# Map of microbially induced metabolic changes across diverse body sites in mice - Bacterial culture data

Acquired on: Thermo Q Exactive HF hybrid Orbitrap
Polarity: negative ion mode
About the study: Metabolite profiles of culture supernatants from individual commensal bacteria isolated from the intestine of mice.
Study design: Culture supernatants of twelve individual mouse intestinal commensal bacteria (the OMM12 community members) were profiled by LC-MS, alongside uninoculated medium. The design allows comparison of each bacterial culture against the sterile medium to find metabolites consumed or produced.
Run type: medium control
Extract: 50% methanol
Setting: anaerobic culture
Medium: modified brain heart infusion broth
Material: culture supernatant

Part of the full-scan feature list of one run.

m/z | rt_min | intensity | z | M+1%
366.107 | 5.23 | 3.5e4 | - | -
114.948 | 5.23 | 2.9e4 | - | -
185.948 | 5.23 | 2.7e4 | - | -
99.008 | 5.23 | 1.7e4 | - | -
97.029 | 5.23 | 1.6e4 | - | -
272.124 | 5.23 | 1.4e4 | - | -
241.001 | 5.23 | 1.4e4 | - | -
127.928 | 5.23 | 1.1e4 | - | -
179.011 | 5.24 | 4.2e4 | - | -
179.100 | 5.24 | 3.2e4 | - | -
133.991 | 5.24 | 2.3e4 | - | -
280.980 | 5.24 | 2.2e4 | - | -
89.040 | 5.24 | 2.1e4 | - | -
225.124 | 5.24 | 2.0e4 | - | -
243.054 | 5.24 | 1.9e4 | - | -
148.938 | 5.24 | 1.5e4 | - | -
218.012 | 5.24 | 1.3e4 | - | -
547.166 | 5.24 | 1.3e4 | - | -
323.977 | 5.24 | 1.2e4 | - | -
166.054 | 5.25 | 5.1e4 | - | -
240.050 | 5.25 | 3.8e4 | - | -
455.249 | 5.25 | 3.4e4 | 1 | 15
224.998 | 5.25 | 2.9e4 | - | -
89.008 | 5.25 | 2.6e4 | - | -
239.996 | 5.25 | 1.5e4 | - | -
130.957 | 5.25 | 1.3e4 | - | -
214.974 | 5.25 | 1.1e4 | - | -
342.165 | 5.26 | 7.8e4 | 1 | 21
151.996 | 5.26 | 1.9e4 | - | -
207.050 | 5.27 | 5.7e4 | - | -
310.064 | 5.27 | 3.0e4 | - | -
422.140 | 5.27 | 2.4e4 | - | -
160.938 | 5.27 | 1.6e4 | - | -
256.129 | 5.27 | 1.4e4 | - | -
214.071 | 5.27 | 1.2e4 | - | -
342.001 | 5.27 | 1.2e4 | - | -
111.008 | 5.28 | 4.6e4 | - | -
334.116 | 5.28 | 1.2e4 | - | -
148.918 | 5.30 | 8.2e4 | - | -
102.956 | 5.30 | 7.2e4 | - | -
84.990 | 5.30 | 5.8e4 | - | -
278.069 | 5.30 | 2.2e4 | - | -
114.989 | 5.30 | 1.1e4 | - | -
115.920 | 5.31 | 1.0e5 | - | -
180.899 | 5.31 | 2.9e4 | - | -
383.192 | 5.31 | 1.7e4 | - | -
191.931 | 5.31 | 1.5e4 | - | -
374.129 | 5.31 | 1.5e4 | - | -
258.055 | 5.31 | 1.1e4 | - | -
196.921 | 5.31 | 1.1e4 | - | -
180.972 | 5.32 | 4.9e4 | - | -
256.058 | 5.32 | 4.3e4 | - | -
254.066 | 5.32 | 3.6e4 | - | -
188.932 | 5.32 | 3.0e4 | - | -
266.087 | 5.32 | 2.9e4 | - | -
185.949 | 5.32 | 2.7e4 | - | -
283.077 | 5.32 | 2.2e4 | - | -
136.894 | 5.32 | 2.1e4 | - | -
430.028 | 5.32 | 2.1e4 | - | -
356.145 | 5.32 | 1.6e4 | - | -
220.082 | 5.32 | 1.1e4 | - | -
441.233 | 5.33 | 8.1e4 | 1 | 21
346.139 | 5.33 | 7.9e4 | 1 | 15
390.165 | 5.33 | 3.1e4 | 1 | 18
305.098 | 5.33 | 2.1e4 | - | -
263.102 | 5.33 | 1.5e4 | - | -
194.923 | 5.35 | 7.7e4 | - | -
218.066 | 5.35 | 7.4e4 | 1 | 8
404.181 | 5.35 | 3.2e4 | - | -
185.949 | 5.35 | 2.6e4 | - | -
226.035 | 5.35 | 2.2e4 | - | -
164.057 | 5.35 | 1.7e4 | - | -
228.033 | 5.35 | 1.1e4 | - | -
90.933 | 5.37 | 7.1e4 | - | -
398.090 | 5.37 | 6.1e4 | - | -
625.300 | 5.37 | 4.7e4 | 1 | 25
277.154 | 5.37 | 4.6e4 | - | -
356.254 | 5.37 | 4.3e4 | 1 | 17
258.915 | 5.37 | 3.7e4 | - | -
260.915 | 5.37 | 2.5e4 | - | -
101.980 | 5.37 | 1.1e4 | - | -
438.165 | 5.38 | 4.2e4 | 1 | 27
182.873 | 5.38 | 2.1e4 | - | -
104.953 | 5.38 | 1.9e4 | - | -
469.228 | 5.39 | 2.8e4 | 1 | 30
92.929 | 5.39 | 2.8e4 | - | -
89.009 | 5.39 | 1.2e4 | - | -
273.108 | 5.40 | 8.8e4 | 1 | 13
157.013 | 5.40 | 2.0e4 | - | -
217.082 | 5.40 | 1.8e4 | - | -
415.164 | 5.41 | 1.7e4 | - | -
432.028 | 5.41 | 1.4e4 | - | -
250.059 | 5.41 | 1.4e4 | - | -
301.139 | 5.41 | 1.4e4 | - | -
260.087 | 5.41 | 1.3e4 | - | -
196.072 | 5.42 | 4.8e4 | - | -
291.097 | 5.42 | 2.6e4 | - | -
282.069 | 5.42 | 1.6e4 | - | -
229.118 | 5.42 | 1.1e4 | - | -
226.801 | 5.44 | 8.6e4 | - | -
136.862 | 5.44 | 7.7e4 | - | -
382.100 | 5.44 | 5.1e4 | 1 | 18
494.176 | 5.44 | 3.9e4 | 1 | 30
595.271 | 5.44 | 2.4e4 | 1 | 37
463.179 | 5.44 | 2.4e4 | - | -
195.810 | 5.44 | 2.4e4 | - | -
414.161 | 5.44 | 2.0e4 | - | -
334.116 | 5.44 | 1.1e4 | - | -
111.008 | 5.44 | 1.1e4 | - | -
262.067 | 5.45 | 1.1e5 | 1 | 8
155.082 | 5.45 | 1.1e5 | 1 | 8
235.048 | 5.45 | 1.1e5 | 1 | 9
514.192 | 5.45 | 8.4e4 | 1 | 22
421.132 | 5.45 | 6.8e4 | - | -
484.177 | 5.45 | 6.3e4 | 1 | 17
300.996 | 5.45 | 6.2e4 | 1 | 11
298.996 | 5.45 | 5.5e4 | 1 | 10
200.069 | 5.45 | 5.5e4 | - | -
257.030 | 5.45 | 5.0e4 | - | -
283.032 | 5.45 | 4.4e4 | - | -
345.092 | 5.45 | 4.1e4 | 1 | 17
221.053 | 5.45 | 3.9e4 | - | -
171.040 | 5.45 | 3.6e4 | - | -
335.046 | 5.45 | 3.4e4 | - | -
228.798 | 5.45 | 3.1e4 | - | -
306.069 | 5.45 | 2.8e4 | - | -
197.807 | 5.45 | 2.7e4 | - | -
401.129 | 5.45 | 2.6e4 | - | -
269.038 | 5.45 | 2.5e4 | - | -
293.994 | 5.45 | 2.0e4 | - | -
359.912 | 5.45 | 2.0e4 | - | -
259.027 | 5.45 | 1.8e4 | - | -
203.817 | 5.45 | 1.7e4 | - | -
350.090 | 5.45 | 1.7e4 | - | -
361.909 | 5.45 | 1.6e4 | - | -
498.218 | 5.45 | 1.6e4 | - | -
536.174 | 5.45 | 1.3e4 | - | -
412.988 | 5.45 | 1.2e4 | - | -
258.054 | 5.45 | 1.2e4 | - | -
199.804 | 5.45 | 1.2e4 | - | -
339.999 | 5.45 | 1.1e4 | - | -
599.219 | 5.45 | 1.1e4 | - | -
345.001 | 5.46 | 4.6e4 | - | -
225.087 | 5.46 | 3.1e4 | - | -
326.983 | 5.46 | 2.9e4 | - | -
161.056 | 5.46 | 2.3e4 | - | -
311.085 | 5.46 | 2.2e4 | - | -
560.234 | 5.46 | 1.4e4 | - | -
328.113 | 5.46 | 1.4e4 | - | -
273.001 | 5.46 | 1.1e4 | - | -
455.070 | 5.46 | 1.1e4 | - | -
180.812 | 5.47 | 4.2e4 | - | -
118.050 | 5.47 | 2.2e4 | - | -
629.265 | 5.47 | 1.9e4 | - | -
224.762 | 5.48 | 7.9e4 | - | -
330.111 | 5.48 | 6.7e4 | 1 | 12
180.813 | 5.48 | 4.9e4 | - | -
220.766 | 5.48 | 4.7e4 | - | -
272.748 | 5.48 | 3.9e4 | - | -
199.124 | 5.48 | 2.7e4 | - | -
199.020 | 5.48 | 2.4e4 | - | -
226.760 | 5.48 | 1.7e4 | - | -
443.249 | 5.48 | 1.6e4 | - | -
182.810 | 5.48 | 1.6e4 | - | -
344.145 | 5.48 | 1.4e4 | - | -
146.906 | 5.48 | 1.2e4 | - | -
356.127 | 5.49 | 9.1e4 | 1 | 18
203.819 | 5.49 | 8.4e4 | - | -
274.056 | 5.49 | 8.1e4 | 1 | 10
268.752 | 5.49 | 8.0e4 | - | -
258.981 | 5.49 | 6.8e4 | - | -
260.979 | 5.49 | 6.8e4 | - | -
305.080 | 5.49 | 6.3e4 | 1 | 12
332.099 | 5.49 | 4.7e4 | - | -
328.150 | 5.49 | 4.2e4 | 1 | 14
140.985 | 5.49 | 2.1e4 | - | -
391.207 | 5.49 | 1.8e4 | - | -
443.140 | 5.49 | 1.4e4 | - | -
206.789 | 5.49 | 1.4e4 | - | -
171.029 | 5.49 | 1.2e4 | - | -
290.102 | 5.49 | 1.2e4 | - | -
148.904 | 5.49 | 1.2e4 | - | -
115.020 | 5.49 | 1.1e4 | - | -
265.043 | 5.50 | 3.7e4 | - | -
204.790 | 5.50 | 1.9e4 | - | -
505.165 | 5.50 | 1.4e4 | - | -
160.841 | 5.52 | 7.7e4 | - | -
162.838 | 5.52 | 7.6e4 | - | -
369.176 | 5.52 | 1.8e4 | - | -
187.860 | 5.52 | 1.3e4 | - | -
309.069 | 5.53 | 5.7e4 | - | -
87.024 | 5.53 | 3.5e4 | - | -
385.012 | 5.53 | 1.2e4 | - | -
393.102 | 5.54 | 1.0e5 | 1 | 17
287.123 | 5.54 | 6.1e4 | 1 | 15
139.984 | 5.54 | 6.0e4 | - | -
341.063 | 5.54 | 3.4e4 | - | -
183.847 | 5.54 | 3.2e4 | - | -
390.102 | 5.54 | 2.2e4 | - | -
185.844 | 5.54 | 2.1e4 | - | -
